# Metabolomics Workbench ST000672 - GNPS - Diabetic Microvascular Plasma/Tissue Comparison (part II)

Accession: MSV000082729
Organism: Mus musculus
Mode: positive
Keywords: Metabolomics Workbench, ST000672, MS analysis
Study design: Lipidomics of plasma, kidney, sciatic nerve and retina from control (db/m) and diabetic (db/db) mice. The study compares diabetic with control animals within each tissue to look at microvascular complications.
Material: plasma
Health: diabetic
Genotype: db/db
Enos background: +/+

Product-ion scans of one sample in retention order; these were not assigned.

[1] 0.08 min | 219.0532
54.986	6
98.971	100
158.989	18
159.025	32

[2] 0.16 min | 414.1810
88.109	100
102.124	21
353.897	5
353.929	12

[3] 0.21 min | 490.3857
55.054	4
88.109	18
100.109	100
407.176	13
407.210	6
473.121	22

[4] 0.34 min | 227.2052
102.124	12
123.006	3
124.916	6
142.925	18
167.097	3
209.049	3
209.108	14
210.070	100

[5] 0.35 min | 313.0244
149.019	100
181.083	5
231.021	29
313.025	55

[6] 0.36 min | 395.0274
104.992	4
149.018	97
186.994	4
231.021	35
231.095	7
252.986	4
313.025	100
335.142	3
395.027	32

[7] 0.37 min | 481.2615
136.939	4
195.073	3
299.122	3
316.984	4
317.097	19
399.027	3
399.091	4
399.107	3
399.143	3
399.188	6
399.228	3
420.967	4
421.121	4
481.258	100

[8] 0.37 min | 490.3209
103.077	4
133.088	3
147.100	3
162.053	3
307.110	3
326.052	8
326.157	4
408.182	2
430.000	4
430.105	2
430.136	5
430.167	3
473.292	23
490.319	100

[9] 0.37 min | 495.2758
186.996	6
251.126	6
267.118	6
268.997	9
299.125	11
315.096	22
330.993	8
331.070	82
397.173	9
413.073	18
413.153	14
413.206	6
435.155	6
495.270	100

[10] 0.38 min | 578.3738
271.112	2
315.096	4
316.099	4
332.067	6
332.104	2
414.072	3
414.110	4
414.168	2
414.272	2
496.104	2
496.277	2
518.084	2
561.348	11
578.371	100

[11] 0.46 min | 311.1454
123.043	8
137.055	5
165.052	3
181.083	16
195.102	3
209.124	3
221.117	3
237.106	7
251.112	6
251.173	9
253.140	3
293.171	4
293.209	18
311.143	100

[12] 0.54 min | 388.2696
88.113	31
95.083	3
100.115	4
105.072	3
123.080	4
181.117	4
353.229	8
353.267	5
371.099	6
371.195	4
371.229	11
371.250	13
371.316	11
388.266	100

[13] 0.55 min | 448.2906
88.112	41
97.068	3
123.077	2
133.064	5
141.086	3
171.099	2
283.118	3
297.133	2
347.108	3
388.184	3
431.198	2
431.218	2
431.261	8
448.288	100

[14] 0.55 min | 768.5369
376.259	100
393.285	71
751.509	14
768.535	21

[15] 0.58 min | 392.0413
88.113	16
149.023	58
150.020	21
150.029	27
212.105	21
225.140	17
271.940	100
292.202	20
308.205	28
374.237	30
375.226	36
375.252	58
376.247	22
376.263	44

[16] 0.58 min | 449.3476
59.063	1
74.099	11
88.113	6
89.117	1
329.155	1
330.197	1
330.214	1
376.262	11
389.037	1
431.262	2
431.311	1
432.206	1
432.254	1
449.348	100

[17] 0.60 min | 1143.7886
376.260	61
393.286	100
751.509	29
768.536	88
1143.791	24

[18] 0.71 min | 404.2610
175.016	17
231.078	4
275.065	6
331.131	63
376.259	6
387.192	100
404.261	34

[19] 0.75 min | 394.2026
119.085	7
229.120	3
303.187	5
310.199	6
333.186	5
341.154	3
359.158	3
376.258	11
377.174	25
377.264	100
394.201	26

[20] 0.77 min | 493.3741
102.129	28
374.241	1
392.258	2
393.256	1
394.256	1
491.796	1
493.374	100

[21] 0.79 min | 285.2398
79.055	17
88.109	49
95.084	19
113.057	16
123.116	16
165.005	100
181.011	33
225.112	18
225.181	15
243.132	46
249.224	58
268.143	48
268.185	16
268.229	32

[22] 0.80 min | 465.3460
74.099	9
89.120	3
100.115	2
203.125	3
207.105	5
287.172	3
287.203	6
305.180	3
308.197	9
374.246	4
392.251	18
430.309	3
448.300	8
465.343	100

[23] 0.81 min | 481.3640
88.113	12
89.117	6
90.125	1
123.040	2
351.186	3
375.253	1
376.249	2
393.256	4
394.247	4
421.162	3
421.224	2
421.239	3
421.265	3
481.363	100

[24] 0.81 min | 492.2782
184.072	3
307.103	4
308.197	5
309.202	8
331.189	4
363.170	4
374.236	7
375.241	7
390.240	3
392.250	8
393.253	18
475.284	4
475.304	8
492.282	100

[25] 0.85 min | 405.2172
57.073	7
59.063	19
59.077	5
164.043	6
219.122	4
247.116	7
265.135	32
303.183	19
331.177	36
332.124	5
343.224	5
345.112	5
345.193	8
349.186	100

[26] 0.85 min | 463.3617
59.063	1
88.113	14
102.126	1
115.092	1
247.127	1
342.022	1
349.191	1
376.263	5
403.210	3
405.230	2
405.253	1
445.346	1
446.313	1
463.364	100

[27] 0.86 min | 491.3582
143.152	9
308.196	15
344.195	3
346.114	3
374.229	3
374.248	10
387.130	3
390.196	3
392.255	54
403.203	3
431.262	4
456.286	3
474.229	6
491.359	100

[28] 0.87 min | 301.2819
180.977	26
214.149	4
240.233	100
240.979	4
241.042	4
284.166	4
284.191	3
284.236	5
301.286	48

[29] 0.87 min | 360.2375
105.034	22
163.075	100
343.154	21

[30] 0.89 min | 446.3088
88.114	67
100.113	71
102.126	28
121.101	27
157.081	15
227.117	9
271.187	41
386.204	36
411.290	100
413.221	94
429.252	13

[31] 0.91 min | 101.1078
55.058	18
56.060	21
59.064	34
83.089	2
84.089	14
84.095	3
101.111	100

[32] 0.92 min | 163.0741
60.045	7
77.041	57
91.059	10
102.094	5
102.965	10
105.036	100
163.073	99

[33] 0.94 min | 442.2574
83.088	5
88.111	21
100.112	32
102.135	3
133.101	3
195.132	3
333.289	5
381.938	3
382.198	5
406.348	5
407.326	3
425.238	3
425.318	17
442.263	100

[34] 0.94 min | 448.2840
88.115	10
89.089	5
100.113	28
100.124	4
109.105	6
111.085	1
149.138	3
281.258	2
285.236	9
413.285	8
413.305	8
413.324	6
431.287	3
448.279	100

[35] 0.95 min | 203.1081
77.040	7
82.998	30
101.009	64
133.109	15
143.057	30
143.069	10
146.075	14
161.095	100
203.108	40

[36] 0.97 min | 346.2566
88.114	5
98.984	39
123.083	6
174.992	20
176.987	18
251.004	13
252.996	24
311.254	8
329.006	100
329.030	5
329.084	10
329.235	8
329.270	5
346.254	48

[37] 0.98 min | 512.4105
88.115	6
89.058	8
119.089	12
133.086	9
327.201	26
393.138	25
394.132	11
394.154	27
434.184	23
459.236	5
495.248	4
495.376	4
495.401	7
512.409	100

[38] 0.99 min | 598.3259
88.113	22
184.074	1
476.098	2
477.169	19
511.221	10
511.247	6
538.221	15
596.427	1
598.328	100

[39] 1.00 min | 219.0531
54.988	9
98.976	100
158.995	16
159.031	39

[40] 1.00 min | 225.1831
123.055	15
123.112	11
124.037	8
142.089	4
165.005	31
183.112	14
184.084	9
195.106	10
210.117	10
210.128	7
225.185	100

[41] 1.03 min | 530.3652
88.114	7
104.104	5
119.087	4
125.100	3
184.068	8
394.153	21
395.155	16
435.190	5
470.159	5
512.298	3
513.198	3
513.229	100
513.284	5
530.367	34

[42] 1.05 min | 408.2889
88.113	100
149.022	17
325.160	5
326.954	7
326.973	11
391.280	9
408.285	76

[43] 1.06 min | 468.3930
88.113	6
88.119	7
100.115	3
104.109	22
133.080	6
184.074	100
227.082	6
283.175	35
285.244	16
326.975	12
348.147	6
415.332	13
450.293	49
451.339	13

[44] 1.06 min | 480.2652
88.113	64
127.088	5
184.072	16
223.059	8
281.045	7
372.980	8
462.299	12
463.328	6
480.268	100

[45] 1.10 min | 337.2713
59.062	44
59.067	75
119.083	19
143.085	15
185.099	46
216.948	100
235.109	20
236.136	20
249.160	20
254.156	27
277.159	21
279.092	95
295.169	44
301.256	22

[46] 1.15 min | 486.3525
67.058	2
88.114	34
95.086	2
255.153	3
366.145	5
383.119	7
433.300	4
451.321	2
451.366	19
468.321	6
469.295	4
469.332	7
469.354	4
486.351	100

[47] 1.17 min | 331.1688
91.054	17
98.985	28
149.023	15
150.022	12
176.988	16
252.994	15
253.151	11
254.998	10
301.123	34
314.146	31
316.133	7
316.148	36
326.980	12
331.172	100

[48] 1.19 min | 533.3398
59.063	12
88.117	7
98.985	4
100.113	4
104.110	8
267.167	7
490.261	18
533.338	100

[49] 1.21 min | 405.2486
57.071	6
135.065	2
207.135	3
220.109	3
291.194	18
303.181	49
318.178	2
321.175	2
332.186	2
375.252	54
405.248	100

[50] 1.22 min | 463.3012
59.063	20
88.114	21
160.132	2
303.180	4
342.032	5
405.252	5
428.320	4
430.089	1
445.376	1
446.102	10
463.306	100

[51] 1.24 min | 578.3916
184.073	19
502.328	6
520.339	100
578.391	12

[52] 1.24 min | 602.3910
184.073	13
526.327	5
544.338	100
602.392	13

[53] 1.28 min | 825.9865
104.108	8
184.074	8
405.252	8
483.252	29
520.337	29
531.244	14
542.321	100
543.321	10
544.337	14
566.318	31
567.329	9
568.336	20
590.320	56
591.314	8

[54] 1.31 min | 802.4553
104.110	5
184.082	5
483.253	33
484.258	15
502.325	11
503.328	5
520.339	62
521.322	5
521.342	17
542.323	100
543.327	46
544.338	17
566.321	13
639.183	4

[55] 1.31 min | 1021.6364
184.073	4
520.340	100
544.338	18

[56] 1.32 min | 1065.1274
184.070	8
520.340	58
521.342	35
526.330	7
542.318	23
543.327	10
544.337	39
545.337	30
546.341	8
566.333	5
1039.665	7
1061.645	8
1062.638	7
1065.136	100

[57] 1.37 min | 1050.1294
184.072	5
502.327	5
518.325	5
520.339	75
521.345	25
542.320	26
543.324	10
544.339	12
545.345	4
799.485	9
1037.654	13
1038.657	7
1039.666	26
1050.126	100

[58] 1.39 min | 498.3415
86.097	1
124.999	2
184.074	32
185.076	19
186.078	11
344.949	1
372.962	1
372.981	2
480.331	5
498.346	100

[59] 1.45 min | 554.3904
184.074	37
478.332	6
496.341	100
554.392	16

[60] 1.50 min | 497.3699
86.097	3
104.108	9
125.000	6
184.073	100
185.076	30
314.278	3
479.332	28

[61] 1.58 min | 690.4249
104.107	14
262.082	6
496.347	14
518.323	21
526.303	100
526.806	37
534.275	8
577.151	12
607.162	6
633.172	12
636.230	8
670.256	7
672.456	9
690.420	80

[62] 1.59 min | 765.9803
459.248	31
518.322	100
519.327	16
765.973	9

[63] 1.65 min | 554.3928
184.073	14
478.329	8
496.339	100
554.393	12

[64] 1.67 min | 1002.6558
104.108	1
184.074	1
459.250	1
478.325	1
496.340	7
497.342	1
510.353	1
518.321	3
754.990	1
910.536	1
991.670	12
992.672	3
999.454	1
1002.654	100

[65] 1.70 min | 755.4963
104.107	11
184.077	14
459.245	25
460.260	13
478.323	20
496.336	96
497.343	62
498.359	14
518.323	100
519.329	33
693.274	16
695.259	45
696.356	14
737.442	12

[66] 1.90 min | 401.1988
59.064	2
88.113	3
184.072	1
310.314	1
319.201	2
340.956	1
341.090	4
341.186	1
384.269	2
384.372	1
401.197	100

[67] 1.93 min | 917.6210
104.108	8
184.067	3
184.078	5
532.339	12
533.339	5
533.355	6
534.342	1
549.825	3
637.282	3
814.346	5
829.481	3
841.488	3
899.525	15
917.632	100

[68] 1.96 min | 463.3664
88.111	7
207.032	7
223.064	21
248.985	6
265.020	7
266.994	10
281.052	26
281.072	5
297.084	17
342.017	14
355.079	13
371.105	27
430.082	20
463.372	100

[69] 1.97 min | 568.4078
184.074	12
492.344	7
510.356	100
568.409	12

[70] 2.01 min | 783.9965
104.106	6
184.072	2
327.290	2
492.335	1
492.355	2
524.373	2
529.330	14
529.826	1
532.345	1
781.489	1
781.507	2
783.997	100

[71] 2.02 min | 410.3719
55.057	1
59.064	33
100.112	6
132.139	1
369.208	12
375.259	3
393.261	6
393.295	2
410.373	100

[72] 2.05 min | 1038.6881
104.107	5
473.262	1
529.377	3
532.335	14
533.340	1
570.345	1
910.452	2
978.466	4
978.612	5
980.583	4
1038.681	100

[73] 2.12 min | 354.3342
83.088	7
100.112	65
168.978	11
175.127	14
252.168	12
253.159	8
294.255	6
295.194	100
296.200	38
312.133	8
313.182	12
336.220	10
337.212	8
337.296	16

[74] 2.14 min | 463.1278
88.115	17
107.967	11
207.042	13
223.063	34
281.053	100
297.079	25
341.013	34
343.133	28
343.236	20
345.198	32
355.071	23
371.096	16
378.272	43
403.161	15

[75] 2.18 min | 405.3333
313.257	2
345.210	49
405.333	100

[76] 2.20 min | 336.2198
295.196	100
313.196	6
336.220	14

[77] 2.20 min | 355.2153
81.071	5
95.087	4
163.148	3
245.227	18
263.237	27
295.194	100
313.205	4
337.273	23
355.219	7

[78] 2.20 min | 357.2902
245.225	7
246.229	8
247.234	12
265.243	16
295.195	28
296.194	18
297.165	10
297.198	100
299.185	13
315.203	7
339.262	7
339.287	20
340.325	7
357.292	50

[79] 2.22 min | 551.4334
295.195	100
313.202	3
551.433	62

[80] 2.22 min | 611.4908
184.074	4
295.194	100
355.211	5
524.377	14
551.437	93

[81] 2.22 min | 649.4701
319.195	63
393.231	18
589.393	2
649.470	100

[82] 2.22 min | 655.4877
279.217	7
301.211	100
325.207	3
377.266	75
399.246	14
535.454	13
595.506	10
655.484	81

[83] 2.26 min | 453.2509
319.193	100
393.150	4
393.232	33
395.408	4
453.252	74

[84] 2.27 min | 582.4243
184.073	22
506.361	5
524.370	100
582.425	13

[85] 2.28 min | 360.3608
88.115	3
91.056	4
105.034	8
119.086	25
163.077	29
240.266	6
240.283	2
240.987	2
242.281	2
301.180	2
325.285	2
343.093	2
343.159	6
360.363	100

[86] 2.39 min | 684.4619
429.084	5
459.218	7
503.254	7
506.363	8
525.377	7
543.346	100
543.846	48
562.313	5
569.403	21
624.330	7
624.353	21
624.437	6
626.436	7
684.467	13

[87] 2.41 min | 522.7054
104.110	21
124.995	13
132.146	13
184.075	100
192.960	16
459.191	28
459.219	44
460.221	25
477.233	19
491.799	13
492.301	6
501.310	59
504.351	26
506.345	7

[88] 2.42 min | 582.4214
184.073	12
506.359	8
524.371	100
582.425	12

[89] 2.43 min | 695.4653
104.109	8
262.081	4
554.336	100
554.839	27
562.316	5
580.542	6
605.187	9
635.214	4
661.215	3
695.465	25

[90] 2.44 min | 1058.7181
104.108	1
184.073	1
487.286	1
524.375	5
525.381	1
538.395	1
546.349	4
980.641	1
1047.735	15
1048.705	1
1048.742	1
1048.770	1
1055.334	1
1058.718	100

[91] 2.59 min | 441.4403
88.113	30
321.211	100
323.232	3
340.198	5
381.213	3
381.234	16
381.264	4
441.446	30
